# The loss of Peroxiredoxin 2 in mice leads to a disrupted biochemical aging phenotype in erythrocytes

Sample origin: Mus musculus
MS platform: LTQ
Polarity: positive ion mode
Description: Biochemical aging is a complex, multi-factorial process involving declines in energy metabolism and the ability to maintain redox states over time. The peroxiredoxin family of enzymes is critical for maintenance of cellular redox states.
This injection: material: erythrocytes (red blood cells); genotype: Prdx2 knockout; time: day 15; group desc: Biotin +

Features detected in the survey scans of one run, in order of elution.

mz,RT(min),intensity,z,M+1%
271.2,5.35,3.9e4,-,-
591.0,5.35,2.7e4,-,-
764.4,5.35,1.7e4,-,-
778.5,5.36,6.3e4,1,77
425.6,5.36,6.1e4,-,-
803.7,5.36,4.8e4,-,-
646.2,5.36,3.6e4,-,-
159.2,5.36,3.4e4,-,-
404.2,5.36,3.3e4,-,-
848.5,5.36,3.0e4,-,-
651.3,5.36,3.0e4,-,-
662.2,5.36,2.4e4,-,-
243.2,5.36,2.3e4,-,-
248.2,5.36,2.1e4,-,-
495.5,5.36,1.9e4,-,-
655.9,5.36,1.5e4,-,-
692.2,5.36,1.4e4,-,-
616.4,5.36,1.2e4,-,-
387.3,5.37,5.2e4,-,-
462.4,5.37,4.3e4,-,-
386.3,5.37,3.5e4,-,-
689.2,5.37,2.9e4,-,-
523.1,5.37,2.7e4,-,-
774.9,5.37,2.5e4,-,-
668.5,5.37,2.4e4,-,-
587.2,5.37,1.9e4,-,-
385.3,5.37,7.0e4,-,-
309.2,5.37,5.4e4,-,-
790.5,5.37,5.0e4,-,-
239.2,5.37,4.7e4,-,-
406.3,5.37,3.7e4,-,-
796.6,5.37,3.2e4,-,-
840.4,5.37,3.0e4,-,-
743.5,5.37,2.8e4,1,61
404.9,5.37,2.3e4,-,-
586.2,5.37,1.9e4,-,-
845.4,5.37,1.2e4,-,-
258.1,5.38,5.9e4,-,-
410.2,5.38,5.7e4,-,-
287.1,5.38,4.8e4,-,-
767.8,5.38,3.0e4,-,-
815.0,5.38,3.0e4,-,-
537.5,5.38,2.1e4,-,-
514.2,5.38,2.0e4,-,-
561.5,5.38,1.4e4,-,-
814.6,5.39,6.8e4,-,-
241.2,5.39,3.9e4,-,-
823.8,5.39,2.6e4,-,-
532.3,5.39,2.5e4,-,-
841.0,5.39,2.1e4,-,-
265.2,5.39,2.1e4,-,-
252.1,5.39,1.6e4,-,-
484.2,5.39,3.7e4,-,-
193.2,5.39,3.0e4,-,-
754.2,5.39,2.0e4,-,-
351.4,5.39,2.0e4,-,-
226.1,5.39,1.9e4,-,-
720.4,5.40,7.2e4,1,70
488.2,5.40,7.0e4,-,-
410.6,5.40,7.0e4,-,-
264.2,5.40,4.7e4,-,-
718.0,5.40,4.1e4,-,-
847.1,5.40,2.6e4,-,-
710.6,5.40,2.4e4,-,-
221.2,5.40,1.6e4,-,-
658.4,5.40,1.3e4,-,-
274.2,5.41,4.7e4,-,-
467.4,5.41,3.7e4,-,-
192.2,5.41,3.0e4,-,-
533.4,5.41,2.5e4,-,-
493.6,5.41,2.1e4,-,-
134.4,5.41,2.0e4,-,-
489.9,5.41,4.1e4,-,-
160.4,5.41,3.6e4,-,-
843.6,5.41,3.4e4,1,75
791.5,5.41,3.2e4,-,-
873.5,5.41,2.5e4,-,-
750.5,5.41,2.3e4,-,-
250.3,5.41,2.0e4,-,-
693.6,5.41,1.9e4,-,-
222.2,5.41,1.7e4,-,-
594.1,5.41,1.4e4,-,-
477.4,5.42,6.9e4,-,-
808.5,5.42,4.5e4,-,-
838.3,5.42,3.3e4,-,-
746.9,5.42,3.0e4,-,-
347.3,5.42,2.8e4,-,-
373.2,5.42,2.8e4,-,-
850.4,5.42,2.5e4,-,-
749.9,5.42,2.5e4,-,-
759.6,5.42,2.3e4,-,-
556.3,5.42,2.2e4,-,-
744.8,5.42,2.1e4,-,-
902.7,5.42,1.7e4,-,-
444.2,5.43,6.3e4,-,-
838.8,5.43,5.2e4,-,-
568.4,5.43,4.8e4,-,-
803.9,5.43,4.6e4,-,-
505.3,5.43,4.1e4,-,-
820.9,5.43,4.0e4,-,-
816.5,5.43,3.8e4,-,-
512.1,5.43,3.6e4,-,-
523.6,5.43,3.5e4,-,-
476.3,5.43,3.5e4,-,-
866.5,5.43,3.4e4,-,-
393.1,5.43,3.2e4,-,-
798.4,5.43,2.9e4,1,68
797.2,5.43,2.8e4,-,-
481.4,5.43,2.6e4,-,-
496.1,5.43,2.3e4,-,-
646.0,5.43,2.0e4,-,-
326.6,5.43,1.8e4,-,-
688.3,5.43,1.6e4,-,-
450.0,5.43,7.3e4,-,-
263.3,5.43,6.4e4,-,-
544.4,5.43,6.4e4,1,41
548.3,5.43,5.6e4,-,-
302.1,5.43,5.3e4,-,-
872.2,5.43,4.0e4,-,-
679.9,5.43,3.1e4,-,-
862.4,5.43,3.0e4,-,-
513.2,5.43,2.9e4,-,-
374.2,5.43,2.6e4,-,-
284.3,5.43,2.6e4,-,-
748.6,5.43,2.1e4,-,-
350.3,5.43,2.1e4,-,-
701.4,5.43,2.0e4,-,-
482.0,5.43,1.8e4,-,-
421.8,5.44,6.2e4,-,-
778.7,5.44,6.0e4,-,-
180.1,5.44,5.9e4,-,-
480.2,5.44,4.0e4,-,-
725.5,5.44,3.9e4,-,-
775.6,5.44,3.8e4,-,-
438.4,5.44,3.4e4,-,-
858.4,5.44,3.3e4,-,-
460.3,5.44,3.2e4,-,-
510.4,5.44,2.8e4,-,-
702.3,5.44,2.6e4,-,-
449.5,5.45,5.7e4,-,-
776.5,5.45,4.9e4,1,71
742.5,5.45,4.7e4,-,-
554.1,5.45,4.7e4,-,-
412.6,5.45,4.1e4,-,-
456.1,5.45,4.1e4,-,-
255.2,5.45,3.8e4,-,-
542.3,5.45,3.7e4,-,-
855.8,5.45,3.7e4,-,-
754.5,5.45,3.4e4,-,-
837.5,5.45,3.4e4,-,-
646.9,5.45,3.0e4,-,-
861.5,5.45,3.0e4,-,-
188.1,5.45,2.8e4,-,-
298.3,5.45,2.5e4,-,-
898.6,5.45,2.4e4,-,-
519.6,5.45,2.2e4,-,-
887.0,5.45,2.2e4,-,-
191.2,5.45,2.0e4,-,-
534.4,5.45,2.0e4,-,-
220.1,5.45,1.9e4,-,-
681.4,5.45,1.8e4,-,-
904.6,5.45,1.7e4,-,-
913.9,5.45,1.5e4,-,-
572.4,5.45,1.4e4,-,-
880.5,5.45,1.3e4,-,-
409.2,5.45,7.4e4,-,-
752.3,5.45,7.0e4,-,-
824.2,5.45,6.8e4,-,-
794.5,5.45,6.3e4,-,-
723.4,5.45,5.8e4,-,-
839.8,5.45,5.4e4,-,-
639.5,5.45,5.3e4,-,-
842.1,5.45,5.1e4,-,-
830.5,5.45,5.1e4,-,-
317.5,5.45,4.7e4,-,-
549.4,5.45,4.5e4,-,-
771.6,5.45,4.4e4,-,-
683.7,5.45,4.1e4,1,57
818.5,5.45,3.8e4,-,-
437.1,5.45,3.7e4,-,-
815.7,5.45,3.7e4,-,-
762.1,5.45,3.6e4,-,-
797.6,5.45,3.5e4,-,-
854.5,5.45,3.5e4,-,-
461.3,5.45,3.4e4,-,-
303.3,5.45,3.2e4,-,-
486.2,5.45,3.2e4,-,-
851.8,5.45,3.1e4,-,-
637.5,5.45,2.9e4,-,-
690.4,5.45,2.4e4,-,-
452.2,5.45,2.2e4,-,-
500.4,5.45,2.2e4,-,-
654.1,5.45,2.1e4,-,-
738.2,5.45,2.0e4,-,-
674.9,5.45,1.9e4,-,-
901.7,5.45,1.8e4,-,-
328.2,5.46,6.2e4,-,-
224.1,5.46,6.2e4,-,-
379.2,5.46,5.7e4,-,-
316.1,5.46,4.8e4,-,-
